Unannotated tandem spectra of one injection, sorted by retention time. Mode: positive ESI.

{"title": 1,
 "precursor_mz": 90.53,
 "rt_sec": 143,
 "MZ": [76.9989, 78.9953, 79.0183, 84.9465, 86.0040, 88.0003, 88.0050],
 "abundance": [499, 152, 603, 117, 961, 394, 999]}

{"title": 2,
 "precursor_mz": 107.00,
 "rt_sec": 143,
 "MZ": [76.9988, 79.0217, 79.0548, 86.0041, 91.0546, 95.0093, 95.0496, 105.0701, 107.0003],
 "abundance": [467, 79, 285, 999, 33, 251, 21, 16, 27]}

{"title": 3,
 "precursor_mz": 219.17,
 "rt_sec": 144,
 "MZ": [158.9539, 159.0067, 195.9429, 200.9996, 203.1433],
 "abundance": [88, 999, 86, 178, 445]}

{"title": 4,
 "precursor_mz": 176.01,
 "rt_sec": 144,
 "MZ": [76.9987, 86.0042, 97.9949, 107.0003, 115.9705, 116.0055, 125.0105, 137.0016, 146.0068],
 "abundance": [32, 26, 54, 503, 19, 999, 78, 82, 127]}

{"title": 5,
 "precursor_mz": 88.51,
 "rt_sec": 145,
 "MZ": [76.9988, 77.9885, 79.0218, 86.0041],
 "abundance": [480, 35, 78, 999]}

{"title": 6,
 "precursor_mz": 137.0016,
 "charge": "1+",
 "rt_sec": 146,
 "MZ": [76.9988, 79.0218, 81.0704, 86.0040, 95.0092, 97.9948, 107.0002, 108.9951, 116.0054, 125.0105],
 "abundance": [170, 29, 17, 306, 58, 63, 529, 34, 999, 47]}

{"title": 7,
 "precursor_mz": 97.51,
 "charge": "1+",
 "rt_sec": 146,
 "MZ": [76.9988, 77.9884, 79.0217, 86.0041, 95.0093],
 "abundance": [427, 13, 79, 999, 214]}

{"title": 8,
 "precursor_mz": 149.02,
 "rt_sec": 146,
 "MZ": [80.9456, 93.0703, 98.9561, 107.9508, 108.0170, 115.9699, 116.9664, 121.0285, 130.9665, 149.0233],
 "abundance": [16, 12, 12, 11, 12, 30, 100, 141, 15, 999]}

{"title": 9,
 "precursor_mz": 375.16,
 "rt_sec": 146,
 "MZ": [79.0547, 97.0652, 98.0967, 113.0421, 130.0685, 131.0525, 146.0632, 148.0789, 184.0968, 192.0683],
 "abundance": [56, 999, 121, 74, 152, 378, 262, 187, 273, 73]}

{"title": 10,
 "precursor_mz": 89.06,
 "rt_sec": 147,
 "MZ": [76.9988, 77.9996, 79.0217, 82.0114, 86.0040, 87.0047, 89.0601],
 "abundance": [309, 229, 47, 22, 641, 999, 19]}

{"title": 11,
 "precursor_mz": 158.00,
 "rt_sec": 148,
 "MZ": [78.9977, 79.0218, 80.0210, 80.0252, 97.0080, 106.9923, 107.0003, 116.0055, 117.0030, 125.0027],
 "abundance": [82, 276, 84, 152, 213, 599, 413, 999, 78, 677]}

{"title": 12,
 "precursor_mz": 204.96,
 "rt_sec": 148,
 "MZ": [90.8776, 93.9419, 121.1017, 123.8635, 144.9612, 149.0231, 174.9737, 176.9696, 181.9917],
 "abundance": [95, 102, 180, 108, 132, 999, 177, 860, 147]}

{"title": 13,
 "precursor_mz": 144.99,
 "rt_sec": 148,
 "MZ": [79.0217, 84.9604, 90.9482, 103.9559, 105.9812, 114.9864, 121.9662, 122.0193, 123.9915, 134.9198],
 "abundance": [948, 88, 56, 76, 83, 994, 566, 818, 999, 541]}

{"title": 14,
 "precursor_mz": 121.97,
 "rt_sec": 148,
 "MZ": [80.9456, 98.9559, 116.9663, 118.9704],
 "abundance": [863, 230, 999, 13]}

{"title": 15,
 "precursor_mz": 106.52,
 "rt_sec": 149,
 "MZ": [76.9988, 79.0218, 79.0548, 86.0040, 91.0547, 95.0093, 95.0495, 97.0081],
 "abundance": [539, 95, 185, 999, 21, 237, 11, 12]}

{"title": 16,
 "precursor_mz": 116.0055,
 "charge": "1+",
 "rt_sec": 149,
 "MZ": [75.0265, 76.9988, 79.0218, 86.0040, 88.0760, 92.9487, 93.0370, 95.0091, 107.0002, 116.0054],
 "abundance": [419, 367, 42, 999, 38, 31, 418, 188, 335, 671]}

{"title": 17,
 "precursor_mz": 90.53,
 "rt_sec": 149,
 "MZ": [76.9989, 77.9883, 78.9949, 79.0183, 86.0040, 88.0003, 88.0048, 88.0237],
 "abundance": [321, 50, 154, 484, 999, 276, 766, 275]}

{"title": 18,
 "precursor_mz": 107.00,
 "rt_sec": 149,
 "MZ": [76.9988, 79.0218, 79.0547, 86.0040, 91.0547, 92.0039, 95.0092, 107.0002],
 "abundance": [437, 85, 233, 999, 23, 11, 232, 30]}

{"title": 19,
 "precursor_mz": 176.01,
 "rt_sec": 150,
 "MZ": [76.9986, 84.9603, 86.0040, 97.9946, 107.0002, 115.9701, 116.0054, 125.0105, 137.0015, 146.0068],
 "abundance": [21, 11, 36, 49, 442, 18, 999, 77, 74, 121]}

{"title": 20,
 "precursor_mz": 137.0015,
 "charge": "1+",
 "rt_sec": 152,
 "MZ": [76.9988, 79.0217, 86.0040, 95.0092, 97.9949, 107.0002, 107.9898, 108.9953, 116.0054, 125.0106],
 "abundance": [161, 32, 297, 52, 64, 553, 19, 34, 999, 49]}

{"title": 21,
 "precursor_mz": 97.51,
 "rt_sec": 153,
 "MZ": [76.9988, 77.9885, 79.0217, 86.0041, 95.0092],
 "abundance": [443, 19, 84, 999, 241]}

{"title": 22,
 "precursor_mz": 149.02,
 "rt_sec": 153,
 "MZ": [80.9456, 93.0340, 115.9702, 116.9663, 121.0285, 121.0395, 121.9662, 130.9668, 138.9857, 149.0232],
 "abundance": [12, 14, 33, 103, 143, 18, 18, 12, 16, 999]}

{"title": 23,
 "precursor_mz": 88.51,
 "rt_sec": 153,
 "MZ": [76.9988, 77.9886, 79.0218, 86.0040],
 "abundance": [421, 35, 76, 999]}

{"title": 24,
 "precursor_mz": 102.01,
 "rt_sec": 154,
 "MZ": [78.9975, 79.0184, 79.9362, 83.0103, 84.0529, 88.0007, 89.9988, 97.0081],
 "abundance": [430, 379, 68, 171, 167, 369, 86, 999]}

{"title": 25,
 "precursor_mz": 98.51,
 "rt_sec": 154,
 "MZ": [76.9988, 77.9885, 78.0003, 79.0218, 80.9456, 81.0705, 86.0041, 87.0049, 90.9482, 95.0093],
 "abundance": [422, 17, 31, 82, 86, 40, 999, 229, 25, 227]}

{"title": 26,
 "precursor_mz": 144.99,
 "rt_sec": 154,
 "MZ": [79.0218, 84.9603, 103.9563, 104.0091, 114.9864, 116.9094, 121.9663, 122.0193, 123.9915, 134.9198],
 "abundance": [991, 65, 97, 48, 999, 61, 646, 844, 889, 500]}

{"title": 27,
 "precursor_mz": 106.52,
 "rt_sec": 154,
 "MZ": [76.9988, 79.0217, 79.0548, 86.0040, 90.9480, 91.0545, 95.0092],
 "abundance": [422, 85, 192, 999, 12, 18, 237]}

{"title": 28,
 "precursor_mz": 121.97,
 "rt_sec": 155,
 "MZ": [80.9456, 98.9560, 116.9663, 118.9707],
 "abundance": [791, 194, 999, 11]}

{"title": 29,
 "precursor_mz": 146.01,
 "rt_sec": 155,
 "MZ": [76.9989, 79.0217, 86.0041, 87.0445, 97.9949, 107.0002, 115.9842, 116.0054, 124.9905, 125.0107],
 "abundance": [51, 67, 65, 154, 19, 316, 19, 999, 27, 96]}

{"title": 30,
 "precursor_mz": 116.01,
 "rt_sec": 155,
 "MZ": [75.0266, 76.9988, 79.0219, 86.0040, 88.0761, 93.0370, 94.0925, 95.0093, 98.0686, 107.0002],
 "abundance": [615, 702, 55, 999, 45, 634, 43, 427, 51, 438]}

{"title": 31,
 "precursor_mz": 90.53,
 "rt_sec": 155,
 "MZ": [76.9988, 77.9884, 78.9955, 79.0183, 86.0041, 87.0050, 88.0002, 88.0049, 88.0237],
 "abundance": [468, 63, 210, 505, 999, 51, 242, 923, 197]}

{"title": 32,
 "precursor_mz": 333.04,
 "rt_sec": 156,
 "MZ": [167.0258, 168.0336, 194.9361, 200.0058, 268.0924, 274.0617, 299.0565, 300.0650, 316.0172, 333.0443],
 "abundance": [340, 136, 17, 212, 205, 44, 631, 40, 16, 999]}

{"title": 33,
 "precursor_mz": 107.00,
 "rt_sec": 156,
 "MZ": [76.9988, 79.0218, 79.0548, 86.0041, 91.0546, 95.0093, 95.0495, 105.0701, 107.0003],
 "abundance": [465, 82, 293, 999, 42, 221, 22, 14, 25]}

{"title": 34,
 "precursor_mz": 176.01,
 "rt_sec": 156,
 "MZ": [76.9986, 86.0041, 95.0092, 97.9949, 107.0002, 115.9699, 116.0054, 125.0106, 137.0016, 146.0068],
 "abundance": [20, 29, 10, 53, 418, 12, 999, 78, 82, 116]}

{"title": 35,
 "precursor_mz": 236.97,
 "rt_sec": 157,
 "MZ": [116.9665, 122.0600, 123.0633, 165.1103, 176.9694, 191.0896, 194.0924, 194.9434, 195.0959, 219.1320],
 "abundance": [60, 29, 30, 103, 999, 37, 41, 29, 181, 65]}

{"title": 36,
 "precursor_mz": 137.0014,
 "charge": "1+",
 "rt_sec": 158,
 "MZ": [76.9988, 79.0218, 86.0041, 95.0092, 97.9949, 107.0003, 107.9900, 108.9952, 116.0054, 125.0106],
 "abundance": [151, 29, 311, 57, 60, 579, 17, 37, 999, 54]}

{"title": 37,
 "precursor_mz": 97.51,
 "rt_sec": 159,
 "MZ": [76.9988, 77.9884, 79.0218, 86.0041, 95.0092],
 "abundance": [467, 14, 82, 999, 230]}

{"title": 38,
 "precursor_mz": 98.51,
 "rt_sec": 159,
 "MZ": [76.9989, 77.9886, 77.9997, 79.0218, 80.9456, 81.0704, 86.0041, 87.0048, 90.9481, 95.0092],
 "abundance": [411, 22, 60, 76, 92, 61, 999, 345, 36, 222]}

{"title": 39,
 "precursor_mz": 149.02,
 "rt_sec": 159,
 "MZ": [80.9455, 108.0168, 115.9700, 116.9663, 118.9902, 121.0285, 121.0394, 121.9661, 138.9860, 149.0232],
 "abundance": [19, 16, 38, 104, 14, 129, 24, 15, 17, 999]}

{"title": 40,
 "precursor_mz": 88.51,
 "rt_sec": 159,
 "MZ": [76.9988, 77.9886, 79.0218, 86.0040, 86.9938],
 "abundance": [449, 22, 82, 999, 11]}

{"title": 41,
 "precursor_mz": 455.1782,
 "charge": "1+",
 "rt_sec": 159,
 "MZ": [134.0600, 175.0725, 177.0877, 308.1251],
 "abundance": [215, 185, 12, 999]}

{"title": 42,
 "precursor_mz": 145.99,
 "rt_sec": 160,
 "MZ": [79.0218, 86.0042, 87.0447, 97.9949, 107.0002, 115.9846, 116.0054, 124.9897, 125.0105, 134.9193],
 "abundance": [57, 63, 101, 39, 279, 20, 999, 24, 102, 16]}

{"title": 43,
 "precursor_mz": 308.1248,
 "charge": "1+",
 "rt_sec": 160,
 "MZ": [134.0600, 175.0725, 308.1252],
 "abundance": [717, 999, 167]}

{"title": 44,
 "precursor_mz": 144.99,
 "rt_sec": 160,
 "MZ": [79.0217, 84.9602, 90.9482, 105.9812, 114.9863, 116.9094, 121.9662, 122.0193, 123.9915, 134.9196],
 "abundance": [993, 81, 57, 84, 999, 72, 464, 937, 944, 531]}

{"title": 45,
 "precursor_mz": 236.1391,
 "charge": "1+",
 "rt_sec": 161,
 "MZ": [122.0602, 146.0234, 151.0864, 164.1069, 176.0818, 177.0655, 190.0861, 194.0923, 218.1285, 236.1391],
 "abundance": [148, 48, 52, 244, 63, 85, 79, 510, 129, 999]}

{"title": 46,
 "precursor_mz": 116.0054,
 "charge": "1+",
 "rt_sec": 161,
 "MZ": [75.0267, 76.9988, 79.0218, 86.0041, 93.0372, 95.0093, 97.9949, 107.0005, 108.9959, 116.0054],
 "abundance": [533, 269, 42, 999, 352, 330, 36, 220, 42, 821]}

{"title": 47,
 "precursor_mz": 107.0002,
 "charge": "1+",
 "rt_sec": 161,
 "MZ": [76.9988, 79.0218, 79.0548, 86.0041, 91.0546, 95.0093, 95.0497, 107.0002],
 "abundance": [446, 71, 262, 999, 27, 227, 22, 45]}

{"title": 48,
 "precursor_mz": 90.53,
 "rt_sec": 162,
 "MZ": [76.9989, 77.9885, 79.0182, 86.0040, 88.0003, 88.0048],
 "abundance": [487, 134, 635, 969, 380, 999]}

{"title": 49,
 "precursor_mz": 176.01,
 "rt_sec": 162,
 "MZ": [76.9987, 86.0040, 97.9948, 107.0002, 115.9703, 116.0054, 125.0105, 134.0544, 137.0016, 146.0068],
 "abundance": [21, 25, 49, 460, 17, 999, 61, 16, 64, 113]}

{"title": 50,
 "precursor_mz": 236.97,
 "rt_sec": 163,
 "MZ": [116.9663, 123.0633, 164.1067, 165.1104, 176.9694, 191.0899, 194.0919, 195.0959, 206.9625, 219.1317],
 "abundance": [66, 24, 21, 65, 999, 20, 38, 106, 21, 42]}

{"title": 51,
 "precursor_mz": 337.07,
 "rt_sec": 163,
 "MZ": [176.9693, 212.0541, 214.9855, 223.0636, 236.0535, 237.0610, 242.0547, 245.0594, 307.1409, 308.1252],
 "abundance": [956, 178, 293, 327, 722, 337, 795, 481, 999, 134]}

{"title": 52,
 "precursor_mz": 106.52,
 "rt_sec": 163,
 "MZ": [76.9988, 79.0218, 79.0548, 86.0040, 91.0547, 95.0092],
 "abundance": [427, 94, 161, 999, 24, 224]}

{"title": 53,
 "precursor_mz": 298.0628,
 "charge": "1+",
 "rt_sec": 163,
 "MZ": [175.0724, 176.0803, 176.9696, 177.0877, 212.0535, 214.9851, 223.0632, 236.0531, 237.0607, 242.0548],
 "abundance": [464, 368, 999, 315, 502, 436, 291, 525, 424, 791]}

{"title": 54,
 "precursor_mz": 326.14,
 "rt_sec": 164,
 "MZ": [134.0600, 175.0725, 176.0804, 177.0882, 308.1249, 326.1356],
 "abundance": [23, 999, 533, 492, 80, 547]}

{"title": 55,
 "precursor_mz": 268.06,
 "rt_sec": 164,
 "MZ": [205.9649, 206.9598, 207.9614, 212.0540, 213.0505, 213.0710, 216.0660, 225.0706, 236.0538, 245.0587],
 "abundance": [207, 57, 487, 64, 70, 63, 60, 171, 999, 396]}

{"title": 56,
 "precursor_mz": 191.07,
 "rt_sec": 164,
 "MZ": [80.9457, 116.9665, 130.9820, 139.9821, 146.0461, 149.9662, 154.9691, 163.0729, 167.9769, 191.0674],
 "abundance": [20, 73, 22, 143, 12, 10, 20, 14, 285, 999]}

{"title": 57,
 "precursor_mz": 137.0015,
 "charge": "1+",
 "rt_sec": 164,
 "MZ": [76.9988, 79.0218, 86.0041, 95.0092, 97.9949, 107.0003, 107.9901, 108.9951, 116.0054, 125.0106],
 "abundance": [170, 27, 281, 58, 63, 576, 15, 37, 999, 51]}

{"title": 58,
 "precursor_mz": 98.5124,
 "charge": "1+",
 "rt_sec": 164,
 "MZ": [76.9988, 77.9884, 77.9992, 79.0218, 80.9456, 81.0704, 86.0041, 87.0051, 90.9481, 95.0092],
 "abundance": [483, 17, 37, 83, 76, 38, 999, 156, 18, 212]}

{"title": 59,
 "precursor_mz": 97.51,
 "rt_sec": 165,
 "MZ": [76.9988, 77.9884, 79.0217, 86.0040, 95.0092],
 "abundance": [461, 16, 78, 999, 208]}

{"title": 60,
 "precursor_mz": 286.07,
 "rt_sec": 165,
 "MZ": [134.0600, 175.0728, 200.0636, 204.0661, 211.0556, 213.0717, 216.0661, 220.0616, 225.0712, 234.0773],
 "abundance": [171, 178, 174, 536, 259, 326, 702, 347, 999, 393]}

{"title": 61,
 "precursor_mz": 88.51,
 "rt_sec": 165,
 "MZ": [76.9988, 77.9885, 79.0218, 86.0041],
 "abundance": [463, 43, 89, 999]}

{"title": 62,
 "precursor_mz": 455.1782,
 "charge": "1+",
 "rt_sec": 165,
 "MZ": [134.0600, 175.0725, 177.0883, 308.1251],
 "abundance": [227, 183, 14, 999]}

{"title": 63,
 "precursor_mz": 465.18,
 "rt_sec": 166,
 "MZ": [112.0760, 147.0915, 148.0953, 341.0898, 410.6566, 411.1591, 419.6606, 420.1634, 420.6660, 449.1858],
 "abundance": [46, 999, 52, 35, 28, 57, 53, 174, 44, 32]}

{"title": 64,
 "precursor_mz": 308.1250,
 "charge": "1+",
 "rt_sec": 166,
 "MZ": [134.0600, 175.0725, 308.1249],
 "abundance": [726, 999, 146]}

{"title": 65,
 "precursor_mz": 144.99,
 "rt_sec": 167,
 "MZ": [79.0218, 84.9602, 103.9556, 105.9810, 114.9864, 116.9094, 121.9663, 122.0193, 123.9915, 134.9197],
 "abundance": [849, 25, 31, 75, 999, 77, 357, 815, 913, 538]}

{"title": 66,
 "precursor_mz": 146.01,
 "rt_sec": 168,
 "MZ": [79.0217, 86.0042, 87.0445, 107.0002, 115.9841, 116.0055, 118.9675, 123.9922, 124.9900, 125.0105],
 "abundance": [73, 68, 84, 279, 17, 999, 13, 16, 24, 100]}

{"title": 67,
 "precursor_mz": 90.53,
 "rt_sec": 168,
 "MZ": [76.9990, 78.9951, 79.0182, 86.0040, 87.0050, 88.0002, 88.0048, 88.0237],
 "abundance": [411, 249, 481, 999, 58, 248, 674, 259]}

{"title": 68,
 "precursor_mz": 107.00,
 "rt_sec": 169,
 "MZ": [76.9988, 79.0218, 79.0547, 86.0040, 91.0546, 95.0092, 95.0494, 105.0703, 106.9999],
 "abundance": [445, 83, 257, 999, 36, 238, 21, 18, 31]}

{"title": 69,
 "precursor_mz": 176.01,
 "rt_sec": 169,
 "MZ": [76.9988, 86.0041, 97.9947, 107.0002, 115.9701, 116.0055, 125.0107, 137.0015, 146.0068],
 "abundance": [22, 37, 55, 540, 21, 999, 106, 73, 130]}

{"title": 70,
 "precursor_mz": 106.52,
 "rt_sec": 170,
 "MZ": [76.9988, 79.0218, 79.0548, 86.0041, 91.0545, 95.0093],
 "abundance": [440, 74, 168, 999, 17, 219]}

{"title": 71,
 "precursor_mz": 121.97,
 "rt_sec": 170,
 "MZ": [80.9456, 98.9560, 116.9664],
 "abundance": [797, 218, 999]}

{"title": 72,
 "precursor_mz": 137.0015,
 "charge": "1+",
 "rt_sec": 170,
 "MZ": [76.9988, 79.0217, 86.0041, 95.0093, 97.9949, 107.0003, 107.9898, 108.9950, 116.0055, 125.0106],
 "abundance": [143, 28, 301, 59, 56, 535, 16, 32, 999, 47]}

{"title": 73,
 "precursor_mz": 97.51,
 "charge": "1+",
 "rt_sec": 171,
 "MZ": [76.9989, 77.9885, 79.0218, 86.0041, 87.0061, 95.0093],
 "abundance": [469, 14, 87, 999, 11, 252]}

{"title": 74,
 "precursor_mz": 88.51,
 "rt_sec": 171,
 "MZ": [76.9988, 77.9885, 79.0218, 86.0041],
 "abundance": [464, 40, 90, 999]}

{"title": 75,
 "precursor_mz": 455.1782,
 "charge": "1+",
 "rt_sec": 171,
 "MZ": [134.0600, 175.0724, 308.1251],
 "abundance": [210, 179, 999]}

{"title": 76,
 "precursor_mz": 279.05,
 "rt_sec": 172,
 "MZ": [76.0221, 116.0167, 118.0324, 122.0272, 131.9936, 146.0269, 149.0233, 162.0218, 164.0374, 177.9990],
 "abundance": [68, 190, 130, 999, 107, 274, 575, 358, 822, 139]}

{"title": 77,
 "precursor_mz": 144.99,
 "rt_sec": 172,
 "MZ": [79.0218, 84.9603, 103.9558, 105.9810, 114.9864, 116.9094, 121.9663, 122.0194, 123.9916, 134.9198],
 "abundance": [962, 49, 54, 77, 999, 65, 537, 743, 844, 439]}

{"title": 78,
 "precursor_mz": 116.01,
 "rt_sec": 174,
 "MZ": [75.0267, 76.9988, 79.0218, 86.0041, 93.0372, 95.0094, 107.0002],
 "abundance": [545, 418, 61, 999, 446, 409, 364]}

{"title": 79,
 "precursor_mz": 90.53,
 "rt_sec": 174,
 "MZ": [76.9988, 77.9885, 78.9954, 79.0181, 79.0224, 83.0102, 86.0041, 87.0046, 88.0003, 88.0048],
 "abundance": [301, 97, 58, 351, 85, 45, 999, 90, 147, 638]}

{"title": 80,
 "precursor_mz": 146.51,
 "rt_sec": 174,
 "MZ": [79.0218, 86.0041, 87.0445, 107.0003, 107.9978, 116.0054, 117.0032, 123.9643, 125.0108, 137.0117],
 "abundance": [68, 96, 104, 441, 56, 999, 73, 110, 95, 83]}

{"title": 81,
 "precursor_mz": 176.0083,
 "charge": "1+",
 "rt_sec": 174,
 "MZ": [76.9987, 86.0042, 97.9948, 107.0003, 116.0055, 125.0106, 137.0016, 146.0069],
 "abundance": [19, 34, 52, 472, 999, 62, 73, 109]}

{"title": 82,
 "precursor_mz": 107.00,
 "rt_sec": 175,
 "MZ": [76.9989, 79.0218, 79.0548, 86.0041, 91.0546, 92.0040, 95.0093, 95.0495, 105.0702, 107.0002],
 "abundance": [435, 91, 198, 999, 26, 11, 223, 14, 16, 31]}

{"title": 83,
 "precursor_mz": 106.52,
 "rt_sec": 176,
 "MZ": [76.9988, 79.0217, 79.0548, 86.0041, 91.0547, 95.0093],
 "abundance": [497, 78, 177, 999, 21, 256]}

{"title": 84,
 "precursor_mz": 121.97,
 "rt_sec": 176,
 "MZ": [76.0220, 80.9456, 98.9560, 116.9663, 118.9706],
 "abundance": [12, 807, 206, 999, 13]}

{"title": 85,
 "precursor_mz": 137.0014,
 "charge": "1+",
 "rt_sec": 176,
 "MZ": [76.9988, 79.0217, 86.0040, 95.0092, 97.9948, 99.9898, 107.0002, 108.9950, 116.0054, 125.0106],
 "abundance": [168, 26, 293, 57, 77, 16, 609, 40, 999, 57]}

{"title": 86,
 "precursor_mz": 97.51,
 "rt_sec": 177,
 "MZ": [76.9988, 77.9885, 79.0217, 86.0040, 95.0092],
 "abundance": [488, 14, 83, 999, 252]}

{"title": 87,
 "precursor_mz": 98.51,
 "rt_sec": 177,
 "MZ": [76.9988, 77.9885, 77.9994, 79.0217, 80.9456, 81.0704, 86.0041, 87.0050, 90.9482, 95.0092],
 "abundance": [480, 16, 34, 96, 59, 45, 999, 205, 27, 230]}

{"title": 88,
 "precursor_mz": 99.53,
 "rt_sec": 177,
 "MZ": [76.9988, 77.9968, 79.0219, 80.9455, 81.0704, 86.0041, 87.0019, 88.0003, 88.0048, 95.0092],
 "abundance": [438, 62, 69, 65, 186, 999, 124, 87, 114, 236]}

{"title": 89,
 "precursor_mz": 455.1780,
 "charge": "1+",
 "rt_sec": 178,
 "MZ": [134.0600, 175.0725, 177.0884, 308.1252],
 "abundance": [214, 183, 10, 999]}

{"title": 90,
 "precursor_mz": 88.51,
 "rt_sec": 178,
 "MZ": [76.9988, 77.9886, 79.0217, 86.0041],
 "abundance": [464, 36, 82, 999]}

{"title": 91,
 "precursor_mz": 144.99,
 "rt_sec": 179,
 "MZ": [79.0218, 90.9482, 103.9560, 105.9812, 114.9864, 116.9094, 121.9663, 122.0193, 123.9916, 134.9197],
 "abundance": [958, 57, 95, 77, 999, 75, 679, 726, 911, 542]}

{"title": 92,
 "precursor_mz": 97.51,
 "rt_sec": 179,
 "MZ": [76.9989, 77.9887, 79.0218, 86.0041, 95.0093],
 "abundance": [447, 17, 90, 999, 231]}

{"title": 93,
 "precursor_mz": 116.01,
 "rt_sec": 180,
 "MZ": [75.0267, 76.9988, 79.0219, 86.0040, 88.0760, 93.0370, 95.0095, 101.8793, 107.0004, 108.9950],
 "abundance": [532, 463, 30, 999, 49, 514, 223, 32, 316, 53]}

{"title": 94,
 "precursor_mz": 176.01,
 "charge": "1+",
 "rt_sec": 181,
 "MZ": [76.9985, 86.0041, 97.9947, 107.0002, 115.9698, 116.0054, 125.0106, 137.0015, 146.0069],
 "abundance": [17, 36, 52, 450, 12, 999, 73, 86, 116]}

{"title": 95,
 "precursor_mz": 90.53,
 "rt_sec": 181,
 "MZ": [76.9987, 78.9953, 79.0182, 83.0101, 84.9460, 86.0040, 88.0003, 88.0048, 88.0235],
 "abundance": [373, 115, 447, 57, 74, 999, 315, 858, 194]}

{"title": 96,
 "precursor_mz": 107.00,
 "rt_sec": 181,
 "MZ": [76.9988, 79.0217, 79.0548, 86.0040, 91.0548, 95.0092, 95.0495, 105.0702, 107.0005],
 "abundance": [500, 81, 233, 999, 24, 215, 13, 12, 28]}

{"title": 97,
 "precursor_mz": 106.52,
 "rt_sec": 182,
 "MZ": [76.9988, 79.0217, 79.0547, 86.0041, 91.0547, 95.0093],
 "abundance": [463, 87, 160, 999, 16, 227]}

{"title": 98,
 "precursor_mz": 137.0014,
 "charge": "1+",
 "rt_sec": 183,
 "MZ": [76.9988, 79.0217, 86.0040, 95.0092, 97.9949, 107.0002, 107.9899, 108.9949, 116.0054, 125.0105],
 "abundance": [150, 27, 315, 54, 62, 595, 18, 31, 999, 41]}

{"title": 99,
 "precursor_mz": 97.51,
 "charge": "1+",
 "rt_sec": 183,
 "MZ": [76.9988, 77.9886, 79.0217, 86.0040, 95.0092],
 "abundance": [477, 23, 77, 999, 211]}

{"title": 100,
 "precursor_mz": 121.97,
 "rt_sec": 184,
 "MZ": [80.9456, 98.9560, 116.9664],
 "abundance": [797, 225, 999]}

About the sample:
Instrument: Q Exactive
Sample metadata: method: Q Exactive; dose: 10 uM; material: mixture of 137 standard compounds; run type: standard
Dataset: 137 Standarts QE No Background
Keywords: Calibration Curve, 137 Standards
